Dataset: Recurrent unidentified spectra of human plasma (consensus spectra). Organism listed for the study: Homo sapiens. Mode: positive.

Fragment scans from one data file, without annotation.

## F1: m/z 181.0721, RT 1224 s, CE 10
181.0719	100
97.9914	28
116.0019	24
139.9879	12
56.9649	7
134.0124	5
105.0335	4
139.0178	4
116.9719	2
158.9720	1
135.0076	1
157.9737	1
157.0285	1
162.0914	1
154.0863	1
158.0238	1
140.9616	1
140.9958	1
98.9946	1
139.9634	1
121.0648	1
158.0402	1
123.0802	1

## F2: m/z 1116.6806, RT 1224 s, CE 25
120.0807	100
230.1136	82
86.0964	77
129.1022	67
84.0444	61
101.0709	60
72.0807	55
148.0604	55
358.1723	46
74.0600	24
226.1187	24
462.2198	22
242.1864	20
84.0807	20
217.0819	19
70.0651	19
119.0815	18
130.0498	17
244.0929	16
136.0756	16
354.1774	14
249.1235	13
195.0765	13
345.1407	13
282.1813	12
231.1148	11
102.0549	11
221.1285	10
187.0714	9
247.1402	9
121.0840	8
346.1405	8
234.1086	8
159.0916	8
245.0769	8
56.0494	8

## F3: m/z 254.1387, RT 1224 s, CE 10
254.1385	100
213.1460	17
191.1065	6
219.1014	6
191.0154	4
190.9862	2
231.0690	2
232.0421	1
191.0589	1
235.1686	1
249.0802	1
237.1120	1
145.1012	1
235.1330	1
232.0278	1
214.1492	1
237.1483	1
208.9969	1
125.0960	1
171.1164	1
178.2269	1
121.1011	1

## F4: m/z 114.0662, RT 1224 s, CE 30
90.9477	100
72.9372	86
114.0662	34
68.0495	12
108.9582	9
70.0650	5
79.0542	4
69.0699	4
71.9401	4
67.0541	4
96.0080	3
70.0288	3
72.0444	3
86.0600	3
71.9293	3
86.0712	2

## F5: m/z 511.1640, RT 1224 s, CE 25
293.0697	100
316.0856	34
511.1635	12
275.0590	11
294.0730	10
311.0802	5
317.0891	4
336.2169	3
299.2002	1
276.0624	1

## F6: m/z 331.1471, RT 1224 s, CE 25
299.1206	100
313.1364	23
325.1182	19
273.1232	19
267.0538	12
284.1153	12
290.1155	10
276.1177	9
285.0643	9
175.1182	8
302.1259	6
255.1126	6
308.1259	5
314.1245	5
301.1547	5
281.1281	4
300.1232	4
313.1785	4
242.1046	4
315.1338	4
322.1414	3
245.0482	3
285.1209	3
313.1178	3
277.1257	3
326.1216	3
308.8994	3
308.0354	3
263.0588	3
129.0537	2
274.1269	2
301.1185	2
185.0950	2
269.1279	2
295.1691	2
189.0152	2

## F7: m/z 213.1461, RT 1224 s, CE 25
213.1463	100
149.9404	86
166.0944	41
152.0788	40
166.9876	36
131.9298	35
171.1170	22
148.9770	22
157.1012	22
84.9597	20
194.0904	19
173.0008	17
131.9744	17
149.9611	16
89.0598	15
185.1327	15
88.9526	15
143.0856	13
151.0755	12
56.9647	11
165.0910	11
172.9774	11
167.9719	10
195.1171	10
149.9851	10
70.0650	10
148.9436	10
172.9565	9
105.0700	8
167.9511	8
90.9477	8
169.1012	8
130.9327	7
90.9032	7
154.9903	7
102.9702	7

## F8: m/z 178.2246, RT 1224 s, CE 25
114.9714	100
128.0306	54
56.9646	37
173.0961	33
147.0384	28
55.9342	26
137.9875	25
119.0855	24
142.0462	22
133.1011	16
119.0252	14
137.0960	12
155.9747	10
127.9798	9
145.9903	9
161.0961	8
156.0437	7
105.0699	7
91.0541	6
133.0408	6
138.0335	5
132.9588	5
95.0855	5
121.1012	5
107.0853	4
145.1012	4
93.0699	4
81.0697	4
117.0697	4
151.1118	4
135.0804	4
132.0808	4
79.0540	3
59.0490	3
150.0913	3
135.1168	3

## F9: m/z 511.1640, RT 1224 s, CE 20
293.0695	100
511.1633	75
275.0589	19
316.0855	18
299.2005	14
336.2167	10
317.2111	9
294.0729	9
335.2215	6
311.0801	6
271.2057	2
276.0620	2
495.1999	2
317.0895	2
494.1913	2
300.2038	1
174.0584	1
141.0182	1
318.2144	1

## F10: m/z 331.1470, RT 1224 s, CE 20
299.1205	100
313.1364	25
322.1417	21
308.1259	15
267.0537	9
285.0642	7
175.1182	6
302.1257	5
313.1791	5
284.1153	5
325.1181	4
300.1239	4
273.1232	4
308.0345	3
290.1155	3
314.1237	3
331.1504	3
303.0763	2
267.8984	2
189.0149	2
276.1178	2
315.1332	2
241.0754	2
308.8997	2
200.9683	2
266.9063	1
301.1541	1
183.0985	1
286.0749	1
295.1691	1
268.0643	1
301.1180	1
285.1205	1
185.0953	1
245.0482	1
255.1125	1

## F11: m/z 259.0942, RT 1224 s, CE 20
259.0941	100
104.1069	2
219.0541	1
218.0268	1
218.0387	1
214.1624	1
219.1013	1
95.0855	1
194.1541	1
81.0699	1
218.0075	1
241.1219	1
195.0110	1
213.1643	1
147.1166	1
161.1325	1
190.9531	1
241.1947	1
99.0803	1
195.9588	1
160.0426	1
121.1011	1
55.0543	1

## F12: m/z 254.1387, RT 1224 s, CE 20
213.1461	100
219.1015	73
191.1067	60
191.0154	34
254.1392	26
145.1013	24
95.0854	14
227.1179	14
231.0691	11
121.1010	11
81.0698	11
109.1011	10
117.0696	10
57.0699	9
83.0855	9
249.0797	8
147.1166	8
135.1166	8
116.9857	8
159.1167	8
123.1167	7
69.0699	7
71.0855	7
134.9964	7
98.9753	7
209.1322	6
107.0854	6
240.0892	6
119.0853	6
171.1164	6
125.0958	6
220.1046	6
191.0591	6
87.0439	6
195.1008	5
111.0803	5

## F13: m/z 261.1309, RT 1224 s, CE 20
261.1308	100
239.0213	1
237.9084	1
238.0283	1

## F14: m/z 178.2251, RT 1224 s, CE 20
147.0383	100
156.0437	83
142.0462	80
128.0304	75
114.9713	70
137.9873	36
170.0544	28
119.0854	28
173.0961	26
56.9644	20
137.0960	19
165.0622	17
151.0460	15
133.1011	12
155.9746	12
137.0358	9
161.0960	8
161.1323	6
55.9340	6
135.0805	6
133.0408	6
105.0696	5
135.1166	5
95.0851	5
145.9902	5
138.0333	4
127.9795	4
121.1009	4
59.0487	4
149.1323	4
107.0853	4
138.0992	4
91.0540	4
93.0695	3
81.0695	3
119.0252	3

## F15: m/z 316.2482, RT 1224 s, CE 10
316.2481	100
293.0695	40
275.0587	9
294.0728	5
311.0798	3
257.1753	2
276.0632	1
299.2006	1
299.1388	1
275.1166	1
271.2060	1
293.8976	1
85.0284	1
271.1076	1

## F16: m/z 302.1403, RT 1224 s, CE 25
302.1403	100
237.9084	2
255.1127	1
256.1165	1
285.1234	1
256.0970	1
201.0542	1

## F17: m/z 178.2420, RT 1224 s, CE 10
137.0822	100
137.9874	14
155.9747	8
114.9715	5
138.0662	2
119.0854	2
133.1011	2
161.0959	1
161.1324	1
161.0822	1
136.0869	1

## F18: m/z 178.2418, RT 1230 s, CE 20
137.0822	100
114.9716	24
95.0605	11
137.9874	9
96.9609	8
155.9747	4
127.9798	3
161.0822	3
110.0712	3
136.0870	3
76.0216	3
133.1011	3
120.0556	3
119.0854	3
137.9642	3
138.0661	2
55.9343	2
132.0807	2
161.0959	2
105.0698	2
121.1011	2
95.0854	2
109.0647	2
109.9693	2
136.0753	1
97.0397	1
68.0494	1
133.0648	1
93.0698	1
91.0541	1
107.0855	1
151.0865	1
128.9507	1
150.0913	1
161.1325	1

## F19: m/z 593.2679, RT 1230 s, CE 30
285.1233	100
299.1390	33
282.1125	23
584.2625	22
286.1285	19
300.1460	14
450.2023	13
298.1311	12
585.2679	12
558.2473	11
416.3369	11
273.1234	10
287.1391	9
567.2362	8
441.6897	8
267.1127	7
343.1651	7
542.2277	7
450.7040	6
174.0913	6
559.2529	6
432.6840	5
341.1497	5
301.1540	5
541.2201	5
402.6730	5
227.1178	5
329.1494	5
307.1364	4
441.1973	4
283.1182	4
302.1258	3
417.3407	3
270.1124	3
268.0968	3
433.1852	3

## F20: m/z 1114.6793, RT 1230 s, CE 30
129.1021	100
120.0806	89
86.0962	85
84.0442	67
230.1135	66
72.0806	55
101.0708	54
84.0806	49
70.0649	46
136.0755	36
74.0598	33
226.1186	30
119.0813	27
148.0603	27
242.1863	20
358.1721	18
462.2197	17
159.0915	16
217.0818	15
195.0764	15
282.1812	14
354.1772	14
244.0928	14
56.0492	13
130.0497	12
104.0527	11
102.0548	11
245.0768	11
249.1233	10
115.0864	10
221.1284	9
129.0657	8
231.1150	8
185.0921	8
198.1237	7
237.1233	7

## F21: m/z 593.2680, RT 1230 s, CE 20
593.2679	100
584.2627	20
584.7562	17
285.1234	16
585.2601	15
450.2022	9
299.1390	5
450.7038	4
575.7496	4
576.2483	4
558.2470	4
567.2363	4
559.2535	3
300.1466	3
585.7583	3
286.1275	3
587.2495	2
282.1127	2
576.7472	2
542.2284	1
287.1394	1
301.1536	1
441.6916	1
298.1312	1
583.2545	1
568.2400	1
451.2056	1
443.1938	1
441.1971	1
567.7381	1
464.2181	1
588.2537	1
560.2575	1
494.2281	1
434.1892	1
583.7500	1

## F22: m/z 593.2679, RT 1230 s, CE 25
285.1234	100
593.2681	58
584.2628	52
450.2023	37
585.2629	34
584.7562	30
299.1391	29
558.2474	20
567.2364	18
286.1280	18
282.1126	17
450.7040	17
300.1464	14
575.7497	13
559.2533	13
576.2485	13
542.2279	11
441.6900	10
298.1313	9
287.1394	8
587.2494	7
441.1972	7
343.1651	6
568.2407	6
301.1541	5
576.7469	5
273.1235	5
432.6838	5
567.7381	5
541.2197	5
585.7581	5
442.1900	5
443.1942	4
583.2557	4
464.2196	4
451.2062	4

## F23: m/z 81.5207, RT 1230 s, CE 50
56.9649	100
54.0339	41
53.0387	32
67.0417	32
55.0542	8
79.0543	8
65.0385	4
79.0178	3
51.0229	3
66.0464	2
55.0178	1
63.9423	1

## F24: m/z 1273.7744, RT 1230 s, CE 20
230.1141	100
358.1725	76
101.0715	48
129.1028	37
84.0450	28
462.2199	23
226.1191	22
119.0820	18
354.1776	15
70.0657	14
86.0970	14
195.0769	13
74.0606	13
148.0609	13
359.1757	13
84.0813	11
231.1179	10
247.1405	10
242.1868	10
72.0813	10
136.0762	9
341.1458	8
575.3040	8
120.0814	8
257.1250	7
129.0663	6
469.2042	6
159.0922	6
245.0772	6
212.1036	6
463.2232	5
337.1510	4
56.0501	4
198.1243	4
202.1192	4
115.0870	3

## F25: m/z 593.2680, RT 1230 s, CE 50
285.1231	100
267.1126	93
299.1387	76
85.0282	75
225.1019	53
273.1232	35
227.1176	34
239.1176	34
286.1298	30
282.1122	23
300.1439	20
297.1232	19
287.1385	17
174.0911	17
298.1303	17
271.1076	15
253.1334	14
84.0805	13
224.1067	13
213.1020	13
268.1162	12
341.1489	11
311.1387	11
241.1331	10
60.0805	9
301.1539	9
281.1281	9
301.1180	9
271.1437	8
274.1298	8
269.1280	8
70.0648	8
141.0178	8
240.1016	8
283.1068	7
226.1078	7

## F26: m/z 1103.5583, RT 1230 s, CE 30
120.0760	100
136.0709	75
86.0914	53
72.0756	52
147.0717	46
248.1201	44
416.2108	41
129.0974	30
84.0393	29
130.0451	29
101.0660	23
70.0600	19
169.0926	17
270.1409	16
230.1092	14
398.1996	14
440.2111	13
84.0757	13
216.0936	12
201.1191	8
417.2143	8
74.0550	8
121.0793	8
91.0493	8
141.0975	8
102.0500	8
234.1196	7
219.1450	7
173.1239	7
137.0742	6
283.1402	6
229.1142	6
231.0935	6
223.1035	5
119.0443	5
141.0611	5

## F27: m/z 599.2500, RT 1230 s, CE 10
599.2493	100
299.1389	2
581.2390	1

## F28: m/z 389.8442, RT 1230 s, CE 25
299.1389	100
285.1232	77
286.1307	37
300.1456	33
283.1204	25
287.1391	16
227.1177	15
224.1069	13
298.1311	12
136.0757	11
253.1155	11
267.1130	10
292.1311	10
284.1276	9
330.1598	8
301.1541	8
282.1124	8
122.0269	7
288.1348	6
251.2006	6
178.2313	5
260.1235	5
293.1369	5
269.1280	5
331.1676	4
225.1017	4
253.1334	4
271.1075	4
281.1284	3
344.1762	3
239.1179	3
125.0057	3
274.1203	3
278.1335	2
372.2217	2
297.1232	2

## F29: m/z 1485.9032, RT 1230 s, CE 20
358.1724	100
230.1139	79
101.0715	38
84.0449	18
359.1755	16
462.2196	12
119.0820	9
341.1455	9
354.1775	8
129.1026	8
195.0768	8
247.1405	7
231.1177	7
226.1190	7
74.0606	6
129.0663	5
575.3039	5
257.1249	4
330.1774	3
242.1869	3
340.1616	3
469.2037	3
463.2226	3
202.1190	2
212.1032	2
148.0608	2
360.1782	2
213.0873	2
70.0655	2
323.1351	2
186.0877	2
342.1491	2
84.0813	2
382.1731	2
56.0500	1

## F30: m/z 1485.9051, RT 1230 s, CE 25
230.1139	100
358.1723	57
101.0714	44
84.0448	25
226.1190	24
129.1026	22
119.0819	20
354.1773	19
195.0768	15
74.0605	14
462.2200	13
70.0656	12
247.1405	10
359.1754	10
231.1177	10
341.1456	8
257.1249	8
212.1034	7
469.2039	7
84.0812	6
242.1865	6
337.1509	5
198.1241	4
129.0662	4
202.1189	4
86.0969	4
575.3035	4
243.1457	4
115.0870	3
340.1621	3
120.0810	3
355.1808	3
240.0983	3
373.1358	3
330.1776	3
245.0771	3

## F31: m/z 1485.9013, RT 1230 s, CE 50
70.0661	100
84.0818	96
129.1031	86
84.0454	58
120.0817	41
86.0974	38
136.0766	38
74.0610	35
101.0719	30
119.0824	29
181.0981	23
226.1195	22
115.0875	19
230.1144	19
159.0926	18
56.0505	17
129.0668	14
72.0818	12
195.0774	12
244.0937	12
171.1137	12
200.1402	11
237.1244	11
240.0988	10
185.0930	9
169.0980	9
240.1351	9
221.1292	9
183.1138	9
199.1086	8
217.0827	8
157.0981	8
167.0824	8
328.1669	8
141.1032	8
245.0777	7

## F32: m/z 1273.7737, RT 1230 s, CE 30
230.1140	100
129.1028	83
70.0657	56
101.0715	53
84.0450	50
226.1192	46
84.0814	43
119.0821	37
86.0970	34
136.0762	32
74.0606	30
120.0813	27
358.1725	27
195.0770	23
354.1775	22
462.2202	21
159.0921	20
245.0774	16
242.1868	15
115.0872	14
72.0814	13
198.1244	12
337.1513	11
56.0501	11
469.2046	10
231.1177	10
104.0534	10
212.1036	10
373.1349	10
257.1251	10
185.0926	9
237.1239	9
240.1348	9
247.1406	9
240.0985	9
244.0934	9

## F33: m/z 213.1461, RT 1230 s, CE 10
213.1461	100
172.9563	2
149.9403	1
195.1226	1
172.9768	1
190.0032	1
173.0005	1
208.0141	1
143.9966	1

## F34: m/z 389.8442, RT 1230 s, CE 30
299.1390	100
285.1234	78
286.1309	36
300.1453	27
227.1179	20
224.1070	19
267.1128	17
283.1207	16
287.1395	15
298.1309	12
330.1598	12
136.0759	11
253.1157	11
239.1178	9
225.1010	7
331.1670	7
282.1124	7
301.1560	7
269.1286	6
271.1082	6
292.1315	6
253.1334	5
288.1337	5
281.1282	4
284.1278	4
372.1709	4
260.1230	4
297.1236	4
271.1442	4
268.1189	4
213.1024	4
278.1341	4
262.1206	4
375.1503	3
241.1334	3
282.1353	3

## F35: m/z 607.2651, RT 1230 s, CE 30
584.2624	100
285.1232	88
299.1387	41
585.2663	33
298.1309	28
300.1465	27
286.1290	19
569.2384	19
589.2415	19
323.1362	18
583.2542	15
309.1205	13
301.1535	13
590.2238	13
307.1051	11
567.2355	9
321.1213	8
271.1071	7
129.1022	7
70.0652	7
282.1119	6
86.0964	6
570.2428	6
184.0732	6
287.1387	5
253.1336	5
297.1239	5
84.0807	5
511.2332	5
568.2381	4
535.2311	4
582.2473	3
120.0806	3
277.1313	3
351.1298	3
110.0712	3

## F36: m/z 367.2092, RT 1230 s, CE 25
367.2092	100
281.1361	2
349.1998	1

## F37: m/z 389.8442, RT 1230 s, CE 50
299.1388	100
225.1019	71
330.1592	67
227.1178	59
285.1232	47
267.1128	47
224.1069	46
239.1179	46
316.1429	29
286.1308	28
317.1519	27
331.1671	27
136.0756	22
375.1515	20
211.0862	20
300.1435	17
372.1712	17
253.1333	16
213.1021	16
271.1080	16
271.1440	16
226.1096	14
344.1753	14
241.1335	14
330.1361	13
199.1227	13
284.1141	13
374.1429	13
302.1277	12
197.1072	11
196.1122	10
283.1071	10
240.1244	10
297.1231	10
281.1277	10
257.1283	9

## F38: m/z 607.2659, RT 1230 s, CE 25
584.2627	100
285.1233	49
585.2664	35
299.1386	17
298.1311	16
300.1465	13
569.2393	10
286.1278	9
323.1364	8
583.2536	7
589.2425	6
586.2703	6
590.2256	6
309.1205	4
301.1530	4
307.1055	4
570.2416	3
321.1207	3
567.2358	3
271.1078	2
575.7482	2
282.1125	2
568.2427	2
582.2460	2
287.1397	2
584.7640	2
253.1339	2
297.1227	1
591.2307	1
511.2341	1
576.2511	1
184.0731	1
546.2371	1
535.2309	1
566.2241	1

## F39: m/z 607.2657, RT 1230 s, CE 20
584.2625	100
585.2660	36
285.1234	18
298.1310	7
584.7636	6
299.1387	5
586.2698	5
583.2539	4
323.1365	4
300.1468	4
569.2391	3
286.1278	3
589.2423	3
590.2246	2
301.1538	2
575.7497	2
309.1211	2
583.7558	1
567.2370	1
321.1211	1
582.2466	1
570.2410	1
307.1051	1

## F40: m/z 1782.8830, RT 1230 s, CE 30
230.1142	100
101.0718	43
358.1725	37
84.0453	31
119.0824	30
226.1195	27
354.1777	26
129.1031	24
70.0661	22
74.0610	21
195.0772	20
84.0816	12
231.1180	10
247.1411	9
462.2205	9
469.2048	9
337.1517	7
243.1458	7
257.1253	7
212.1041	7
341.1459	7
115.0872	6
240.0987	6
242.1869	6
120.0814	6
359.1753	5
198.1242	5
129.0668	5
355.1807	5
86.0973	5
56.0503	4
340.1623	4
323.1349	3
227.1225	3
208.1089	3
136.0762	3
